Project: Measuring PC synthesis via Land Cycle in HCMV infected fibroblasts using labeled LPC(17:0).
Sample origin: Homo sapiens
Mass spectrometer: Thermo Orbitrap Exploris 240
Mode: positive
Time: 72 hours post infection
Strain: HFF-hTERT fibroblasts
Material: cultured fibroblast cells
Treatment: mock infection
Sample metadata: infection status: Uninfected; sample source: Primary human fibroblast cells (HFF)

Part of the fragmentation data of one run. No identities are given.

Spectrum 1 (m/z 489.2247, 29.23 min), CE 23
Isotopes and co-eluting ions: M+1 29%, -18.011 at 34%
# Product m/z, RelativeIntensity
192.948, 60
202.066, 94
228.965, 129
437.875, 54
489.225, 999

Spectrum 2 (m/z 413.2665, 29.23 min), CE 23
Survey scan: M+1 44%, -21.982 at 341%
# Product m/z, RelativeIntensity
75.881, 171
89.983, 199
105.037, 195
164.066, 186
184.084, 169
203.225, 173
228.963, 378
397.260, 164
413.266, 999

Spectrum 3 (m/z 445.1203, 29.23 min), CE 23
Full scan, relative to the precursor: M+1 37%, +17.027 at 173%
# Product m/z, RelativeIntensity
70.082, 447
86.120, 448
173.989, 546
202.089, 999
355.967, 455
359.025, 589

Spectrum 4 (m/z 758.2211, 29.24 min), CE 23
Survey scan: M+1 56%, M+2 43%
# Product m/z, RelativeIntensity
149.045, 176
167.056, 112
221.085, 141
225.044, 80
228.970, 65
232.012, 51
239.096, 186
281.051, 372
295.103, 95
299.062, 999
341.018, 154
355.070, 423
359.028, 368
359.053, 57
415.037, 408
429.089, 770
503.108, 667
758.218, 69

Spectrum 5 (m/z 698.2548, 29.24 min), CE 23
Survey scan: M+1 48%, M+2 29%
# Product m/z, RelativeIntensity
88.978, 682
173.845, 649
174.094, 617
228.959, 778
228.971, 870
239.096, 680
277.690, 589
295.103, 999
412.775, 704

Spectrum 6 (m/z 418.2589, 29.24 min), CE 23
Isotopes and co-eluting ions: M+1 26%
# Product m/z, RelativeIntensity
54.210, 793
59.673, 999
69.469, 840
80.529, 820
86.557, 865
88.816, 818
94.447, 808
119.618, 938
132.670, 895
135.353, 782
148.780, 794
187.555, 779
190.739, 888
225.419, 855
227.120, 818
246.395, 891
302.684, 927
320.263, 910

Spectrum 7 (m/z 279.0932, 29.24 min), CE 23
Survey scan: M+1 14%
# Product m/z, RelativeIntensity
54.462, 50
57.418, 54
60.513, 65
62.323, 53
73.737, 55
96.724, 51
104.579, 58
124.034, 70
133.695, 55
170.711, 56
180.743, 54
230.845, 53
279.093, 999

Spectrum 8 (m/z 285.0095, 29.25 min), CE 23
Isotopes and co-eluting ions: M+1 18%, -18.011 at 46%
# Product m/z, RelativeIntensity
79.083, 810
90.915, 814
137.140, 846
159.880, 808
169.146, 894
228.965, 894
229.836, 784
285.008, 999

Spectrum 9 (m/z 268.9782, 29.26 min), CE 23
# Product m/z, RelativeIntensity
66.100, 287
195.172, 263
228.968, 999
268.978, 590

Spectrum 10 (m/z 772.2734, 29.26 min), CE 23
# Product m/z, RelativeIntensity
107.889, 893
159.892, 891
213.167, 734
267.288, 999
274.013, 825
376.923, 821
397.244, 929
477.821, 951
527.836, 851

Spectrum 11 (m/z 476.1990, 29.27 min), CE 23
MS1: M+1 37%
# Product m/z, RelativeIntensity
52.906, 804
62.568, 999
62.636, 800
78.122, 766
81.740, 722
228.969, 829
276.796, 839
291.396, 766
389.523, 790

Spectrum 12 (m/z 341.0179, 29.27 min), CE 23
# Product m/z, RelativeIntensity
63.063, 138
173.097, 132
202.078, 999
232.774, 155
252.963, 163
256.954, 119
335.817, 139

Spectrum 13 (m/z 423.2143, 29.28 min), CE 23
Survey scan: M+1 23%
# Product m/z, RelativeIntensity
88.978, 76
202.078, 420
228.967, 94
423.214, 999

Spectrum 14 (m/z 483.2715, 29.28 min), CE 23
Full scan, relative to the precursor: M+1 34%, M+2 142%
# Product m/z, RelativeIntensity
202.078, 758
224.868, 131
228.961, 852
253.052, 138
261.728, 151
385.843, 130
433.952, 149
483.273, 999

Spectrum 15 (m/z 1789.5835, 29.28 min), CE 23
# Product m/z, RelativeIntensity
171.966, 197
202.078, 999
227.344, 196
228.968, 215
530.196, 189
554.654, 180
785.905, 201
824.450, 195
1234.007, 210
1301.710, 200
1324.702, 210
1760.421, 220

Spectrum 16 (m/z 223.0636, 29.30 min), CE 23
# Product m/z, RelativeIntensity
71.036, 185
96.123, 193
152.975, 175
202.078, 999
223.063, 995

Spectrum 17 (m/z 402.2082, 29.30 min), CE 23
# Product m/z, RelativeIntensity
50.861, 155
51.259, 158
60.878, 165
68.331, 132
74.799, 150
93.493, 160
148.629, 137
202.078, 999
224.532, 137

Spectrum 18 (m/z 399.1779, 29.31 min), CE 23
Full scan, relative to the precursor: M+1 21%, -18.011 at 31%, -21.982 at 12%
# Product m/z, RelativeIntensity
87.955, 18
202.078, 129
214.858, 21
273.222, 19
365.659, 21
399.178, 999

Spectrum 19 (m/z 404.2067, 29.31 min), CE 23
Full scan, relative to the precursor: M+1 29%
# Product m/z, RelativeIntensity
60.048, 268
66.079, 255
113.866, 229
202.078, 999
228.967, 536
304.941, 271

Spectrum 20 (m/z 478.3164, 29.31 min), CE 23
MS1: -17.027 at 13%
# Product m/z, RelativeIntensity
60.092, 206
67.082, 172
195.876, 160
200.984, 194
202.078, 999
202.845, 175
228.959, 210
228.971, 255
233.093, 186
279.009, 170
345.974, 200
361.951, 169

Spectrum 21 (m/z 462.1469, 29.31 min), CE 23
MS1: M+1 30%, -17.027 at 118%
# Product m/z, RelativeIntensity
57.964, 142
87.981, 163
91.123, 159
202.077, 999
286.847, 181
374.378, 176

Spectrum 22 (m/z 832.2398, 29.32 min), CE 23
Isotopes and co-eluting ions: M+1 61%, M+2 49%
# Product m/z, RelativeIntensity
110.088, 93
158.197, 84
221.086, 125
228.965, 168
239.096, 151
281.051, 128
299.060, 189
355.070, 999
415.038, 201
429.090, 169
723.660, 126
814.609, 106

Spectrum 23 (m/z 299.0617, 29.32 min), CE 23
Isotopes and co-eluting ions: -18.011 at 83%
# Product m/z, RelativeIntensity
56.911, 638
101.127, 690
125.129, 733
171.013, 716
189.968, 684
228.959, 901
228.971, 999

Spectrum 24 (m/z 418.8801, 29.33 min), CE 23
# Product m/z, RelativeIntensity
172.828, 487
184.911, 527
185.240, 469
202.066, 999
298.921, 421

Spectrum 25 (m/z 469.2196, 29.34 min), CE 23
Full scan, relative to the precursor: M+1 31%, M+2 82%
# Product m/z, RelativeIntensity
82.902, 244
179.984, 191
202.066, 463
228.146, 228
228.969, 267
259.153, 206
276.123, 251
346.411, 212
382.461, 208
392.077, 231
469.221, 999

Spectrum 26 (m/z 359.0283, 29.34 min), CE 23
# Product m/z, RelativeIntensity
55.094, 940
67.088, 908
69.869, 852
70.645, 932
70.786, 999
81.795, 979
85.575, 884
152.542, 901
246.261, 880

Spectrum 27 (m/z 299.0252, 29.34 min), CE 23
# Product m/z, RelativeIntensity
52.992, 495
57.996, 488
80.033, 447
202.066, 999
225.127, 547
253.801, 540

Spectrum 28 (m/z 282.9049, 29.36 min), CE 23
# Product m/z, RelativeIntensity
59.064, 816
88.978, 999
211.152, 778
215.244, 790
216.884, 788

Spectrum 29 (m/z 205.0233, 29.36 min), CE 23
# Product m/z, RelativeIntensity
56.909, 94
88.978, 228
171.947, 89
205.023, 999

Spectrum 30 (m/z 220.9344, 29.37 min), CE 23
# Product m/z, RelativeIntensity
52.039, 259
57.972, 250
90.977, 999
91.059, 233
116.098, 242
120.972, 249
165.055, 290
169.855, 247
202.066, 470

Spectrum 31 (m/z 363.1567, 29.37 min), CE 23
# Product m/z, RelativeIntensity
56.925, 167
101.934, 156
202.089, 382
233.056, 216
363.157, 999

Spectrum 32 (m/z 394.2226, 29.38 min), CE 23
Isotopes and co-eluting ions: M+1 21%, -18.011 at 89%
# Product m/z, RelativeIntensity
110.138, 428
166.154, 487
171.164, 469
194.936, 440
212.926, 457
228.959, 999
228.974, 795
391.755, 508

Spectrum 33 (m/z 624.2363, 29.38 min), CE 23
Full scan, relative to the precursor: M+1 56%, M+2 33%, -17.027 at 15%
# Product m/z, RelativeIntensity
70.942, 682
88.978, 699
106.103, 559
142.974, 567
202.066, 900
218.244, 710
228.963, 999
237.033, 513
273.968, 579
338.930, 556
423.356, 547
427.352, 552

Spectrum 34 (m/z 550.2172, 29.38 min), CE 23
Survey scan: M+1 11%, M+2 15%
# Product m/z, RelativeIntensity
91.896, 153
169.170, 154
202.066, 300
228.960, 999
228.976, 361
260.992, 146
369.284, 155
404.141, 155
467.216, 158

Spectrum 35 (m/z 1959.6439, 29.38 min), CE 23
# Product m/z, RelativeIntensity
202.089, 999
283.262, 514
354.203, 525
394.048, 476
622.940, 545
624.657, 592
1351.379, 643
1518.894, 623
1945.303, 630

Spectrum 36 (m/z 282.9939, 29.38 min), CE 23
# Product m/z, RelativeIntensity
50.867, 580
55.631, 702
57.275, 606
57.429, 593
65.858, 590
70.268, 628
82.780, 672
120.507, 622
129.476, 673
132.538, 653
228.971, 673
282.995, 999

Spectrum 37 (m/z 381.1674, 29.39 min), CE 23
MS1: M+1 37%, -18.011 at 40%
# Product m/z, RelativeIntensity
61.027, 69
135.967, 58
226.795, 61
228.968, 207
329.893, 78
381.167, 999

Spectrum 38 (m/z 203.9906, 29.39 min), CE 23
# Product m/z, RelativeIntensity
47.074, 141
203.991, 999

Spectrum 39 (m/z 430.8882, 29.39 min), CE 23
# Product m/z, RelativeIntensity
206.973, 313
360.030, 454
361.026, 999
363.017, 412

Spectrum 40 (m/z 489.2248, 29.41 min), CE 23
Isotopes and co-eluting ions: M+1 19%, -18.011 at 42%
# Product m/z, RelativeIntensity
72.034, 46
207.160, 50
275.287, 52
350.846, 52
440.276, 51
489.225, 999

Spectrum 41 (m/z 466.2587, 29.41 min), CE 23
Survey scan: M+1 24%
# Product m/z, RelativeIntensity
50.803, 999
53.478, 775
55.278, 838
55.775, 787
164.454, 925
181.157, 854
226.660, 793
241.427, 891
262.123, 921
262.378, 764
270.438, 887
374.028, 945

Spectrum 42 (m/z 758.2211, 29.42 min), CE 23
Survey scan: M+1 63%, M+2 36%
# Product m/z, RelativeIntensity
80.948, 92
91.058, 66
167.056, 65
221.085, 214
225.043, 83
239.095, 170
281.051, 432
299.061, 999
303.084, 50
341.018, 109
355.069, 427
359.029, 379
415.036, 365
429.088, 642
503.107, 410

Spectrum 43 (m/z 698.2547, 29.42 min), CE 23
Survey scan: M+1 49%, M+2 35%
# Product m/z, RelativeIntensity
101.989, 669
161.997, 792
205.214, 885
214.085, 882
228.968, 999
292.351, 954
484.703, 845

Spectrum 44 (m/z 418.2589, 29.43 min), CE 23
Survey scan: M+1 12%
# Product m/z, RelativeIntensity
52.033, 815
65.032, 759
70.025, 750
88.978, 999
199.070, 839
200.144, 937
318.189, 812

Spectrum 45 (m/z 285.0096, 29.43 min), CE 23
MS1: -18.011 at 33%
# Product m/z, RelativeIntensity
79.072, 742
147.023, 709
158.870, 728
185.871, 761
187.148, 734
228.969, 999
243.903, 721

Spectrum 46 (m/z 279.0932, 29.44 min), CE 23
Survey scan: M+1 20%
# Product m/z, RelativeIntensity
101.042, 51
115.046, 42
167.143, 44
205.175, 44
279.093, 999

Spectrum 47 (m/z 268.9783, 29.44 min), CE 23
# Product m/z, RelativeIntensity
56.991, 477
139.098, 435
140.084, 544
164.913, 484
202.066, 999
228.966, 664
262.088, 543

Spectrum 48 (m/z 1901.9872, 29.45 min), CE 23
# Product m/z, RelativeIntensity
156.968, 869
178.701, 842
207.833, 797
223.909, 877
228.962, 851
274.061, 879
718.661, 951
852.773, 893
1052.600, 959
1056.217, 999
1080.072, 863
1837.571, 975

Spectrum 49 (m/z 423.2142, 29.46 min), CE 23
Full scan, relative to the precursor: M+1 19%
# Product m/z, RelativeIntensity
59.017, 52
60.084, 54
202.066, 126
225.889, 55
228.969, 107
337.992, 53
423.214, 999

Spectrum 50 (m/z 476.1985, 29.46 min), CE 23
# Product m/z, RelativeIntensity
87.043, 512
102.035, 500
131.043, 549
160.044, 612
173.835, 474
228.962, 999
243.948, 584
244.735, 534
325.389, 529
362.937, 467
370.405, 552
446.532, 500

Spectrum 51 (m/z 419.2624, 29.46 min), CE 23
# Product m/z, RelativeIntensity
86.866, 645
206.787, 676
228.961, 999
270.235, 714
369.093, 755
380.842, 703

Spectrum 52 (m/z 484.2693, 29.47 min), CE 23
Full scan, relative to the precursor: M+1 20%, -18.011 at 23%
# Product m/z, RelativeIntensity
58.910, 377
90.989, 332
166.055, 321
228.961, 525
341.869, 442
484.276, 999

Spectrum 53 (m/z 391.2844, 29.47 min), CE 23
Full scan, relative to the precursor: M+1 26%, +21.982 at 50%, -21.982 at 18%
# Product m/z, RelativeIntensity
52.943, 825
63.987, 714
67.883, 999
203.779, 957
282.719, 907

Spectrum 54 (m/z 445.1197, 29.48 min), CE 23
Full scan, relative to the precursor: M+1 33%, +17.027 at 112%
# Product m/z, RelativeIntensity
97.014, 777
126.105, 852
209.943, 738
286.260, 902
308.301, 792
359.029, 999
419.212, 909
429.093, 886
442.253, 898

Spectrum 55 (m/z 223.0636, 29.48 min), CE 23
# Product m/z, RelativeIntensity
58.711, 210
64.828, 259
67.686, 220
68.740, 237
85.660, 219
116.378, 259
215.441, 230
223.064, 999

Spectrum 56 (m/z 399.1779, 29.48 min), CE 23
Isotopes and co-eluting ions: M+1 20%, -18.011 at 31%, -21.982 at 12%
# Product m/z, RelativeIntensity
59.323, 20
69.308, 23
120.138, 22
177.895, 25
223.438, 21
232.526, 20
389.582, 21
399.177, 999

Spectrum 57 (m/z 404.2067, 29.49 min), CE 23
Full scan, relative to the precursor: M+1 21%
# Product m/z, RelativeIntensity
50.051, 775
58.940, 913
88.978, 842
107.869, 787
191.086, 838
228.963, 999

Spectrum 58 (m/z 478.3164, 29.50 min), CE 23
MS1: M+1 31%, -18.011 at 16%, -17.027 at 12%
# Product m/z, RelativeIntensity
55.065, 172
89.904, 195
194.086, 172
196.067, 163
228.970, 999
247.176, 183
272.321, 193

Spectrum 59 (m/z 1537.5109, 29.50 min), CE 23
# Product m/z, RelativeIntensity
167.179, 758
199.366, 648
228.967, 999
327.254, 769
364.625, 737
1149.149, 703
1290.763, 740

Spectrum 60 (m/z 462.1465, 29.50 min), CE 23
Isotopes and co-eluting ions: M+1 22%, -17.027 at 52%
# Product m/z, RelativeIntensity
71.094, 220
143.118, 313
166.824, 264
228.958, 999
228.974, 767
314.163, 258
422.664, 267
454.349, 245

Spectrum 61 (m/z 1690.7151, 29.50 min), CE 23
# Product m/z, RelativeIntensity
152.842, 135
222.607, 125
228.962, 999
376.892, 142
475.626, 143
624.696, 142
673.839, 127

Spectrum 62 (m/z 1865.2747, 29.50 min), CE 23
# Product m/z, RelativeIntensity
207.139, 780
242.065, 743
364.840, 865
689.527, 944
1145.289, 999
1796.941, 877

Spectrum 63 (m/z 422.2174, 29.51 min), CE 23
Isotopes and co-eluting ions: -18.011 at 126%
# Product m/z, RelativeIntensity
50.045, 724
76.989, 845
88.978, 807
94.952, 816
110.894, 770
216.951, 794
223.209, 999
228.969, 921
255.825, 699

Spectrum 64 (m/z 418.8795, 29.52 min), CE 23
# Product m/z, RelativeIntensity
52.993, 522
121.937, 578
139.896, 684
202.089, 999
228.963, 659

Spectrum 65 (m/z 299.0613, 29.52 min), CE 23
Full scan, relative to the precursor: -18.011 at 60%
# Product m/z, RelativeIntensity
54.985, 546
202.089, 999
225.127, 766
228.965, 720

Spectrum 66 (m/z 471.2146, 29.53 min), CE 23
# Product m/z, RelativeIntensity
77.032, 238
162.983, 234
202.089, 503
221.042, 227
228.963, 346
420.909, 261
441.665, 274
471.215, 999

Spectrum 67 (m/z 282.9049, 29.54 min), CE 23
# Product m/z, RelativeIntensity
132.056, 215
202.078, 999
203.086, 196
228.966, 402
256.717, 208

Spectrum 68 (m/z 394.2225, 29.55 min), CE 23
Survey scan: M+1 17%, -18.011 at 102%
# Product m/z, RelativeIntensity
202.078, 999
228.960, 330
228.972, 316
253.116, 235
273.880, 204
283.692, 209
332.829, 195
371.040, 233

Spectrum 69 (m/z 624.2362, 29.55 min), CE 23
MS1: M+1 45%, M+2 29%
# Product m/z, RelativeIntensity
78.914, 202
134.856, 181
172.793, 166
188.117, 199
202.078, 999
217.185, 182
228.962, 227
228.974, 204
250.191, 189
299.855, 228
335.241, 196
339.174, 205

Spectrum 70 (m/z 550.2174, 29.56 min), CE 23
# Product m/z, RelativeIntensity
132.081, 127
170.037, 130
202.078, 960
203.083, 132
228.965, 999
269.078, 114
285.034, 126
291.949, 128
318.913, 149
336.673, 157
379.356, 139
433.246, 132
487.480, 142

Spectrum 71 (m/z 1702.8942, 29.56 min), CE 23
# Product m/z, RelativeIntensity
160.009, 190
181.590, 194
202.078, 999
220.686, 177
228.967, 419
246.915, 179
291.793, 193
494.538, 203
728.810, 204
826.717, 200
844.480, 181
1239.155, 192
1308.365, 221

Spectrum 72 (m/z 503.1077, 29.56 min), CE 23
# Product m/z, RelativeIntensity
196.144, 183
202.078, 999
203.083, 245
281.051, 193
291.844, 165
299.062, 324
415.038, 512
470.263, 162

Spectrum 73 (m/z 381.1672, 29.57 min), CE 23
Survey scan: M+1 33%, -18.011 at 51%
# Product m/z, RelativeIntensity
108.051, 68
134.942, 56
202.078, 384
228.965, 133
246.104, 68
268.060, 69
287.972, 65
381.167, 999

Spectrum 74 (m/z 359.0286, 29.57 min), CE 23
# Product m/z, RelativeIntensity
74.094, 176
102.999, 215
138.927, 193
202.078, 999
203.082, 210
228.971, 344
324.996, 225
